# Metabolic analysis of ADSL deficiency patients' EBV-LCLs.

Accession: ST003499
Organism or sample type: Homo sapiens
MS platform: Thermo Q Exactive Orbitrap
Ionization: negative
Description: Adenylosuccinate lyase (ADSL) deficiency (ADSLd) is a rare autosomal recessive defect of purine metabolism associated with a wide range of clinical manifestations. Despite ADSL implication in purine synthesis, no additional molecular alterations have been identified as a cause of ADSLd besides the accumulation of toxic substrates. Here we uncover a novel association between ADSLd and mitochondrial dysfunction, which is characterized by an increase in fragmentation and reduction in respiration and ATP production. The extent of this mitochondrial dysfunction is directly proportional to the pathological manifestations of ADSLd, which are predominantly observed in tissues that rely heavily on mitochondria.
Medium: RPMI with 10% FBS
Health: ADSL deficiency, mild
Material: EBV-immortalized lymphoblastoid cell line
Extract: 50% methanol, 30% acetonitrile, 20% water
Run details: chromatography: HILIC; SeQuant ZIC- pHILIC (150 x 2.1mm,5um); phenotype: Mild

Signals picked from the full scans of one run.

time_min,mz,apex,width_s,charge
11.14,229.060,8.4e4,10,-
11.14,110.000,7.7e4,15,-
11.14,84.991,7.6e4,33,-
11.16,95.962,4.7e5,6,-
11.16,225.065,4.6e5,12,-
11.16,180.952,4.5e5,15,-
11.16,125.900,3.7e5,5,-
11.16,449.108,3.1e5,13,1
11.16,266.041,2.5e5,15,-
11.16,471.090,1.3e5,13,-
11.16,100.004,8.1e4,38,-
11.16,349.121,8.0e4,12,-
11.16,278.047,7.8e4,8,-
11.16,173.009,7.8e4,11,-
11.16,242.944,6.5e4,7,-
11.16,230.018,6.4e4,14,-
11.16,632.173,6.0e4,6,-
11.16,766.109,5.6e4,15,-
11.16,253.218,5.1e4,23,-
11.18,242.080,1.7e5,11,-
11.18,136.962,1.7e5,18,-
11.18,322.037,1.6e5,16,-
11.18,203.056,1.1e5,45,-
11.18,96.966,9.3e4,14,-
11.18,290.988,7.6e4,89,-
11.18,92.026,7.2e4,73,-
11.18,570.174,6.1e4,9,-
11.18,108.046,5.9e4,13,-
11.18,332.004,5.7e4,33,-
11.18,511.126,5.7e4,10,-
11.18,343.092,5.5e4,8,-
11.18,592.155,5.2e4,6,-
11.18,224.001,4.8e4,12,-
11.20,244.034,9.0e4,19,-
11.20,212.835,8.5e4,25,-
11.20,262.145,5.4e4,59,-
11.20,383.053,5.1e4,13,-
11.22,104.035,3.8e5,15,-
11.22,135.030,1.6e5,63,-
11.22,174.077,6.3e4,14,-
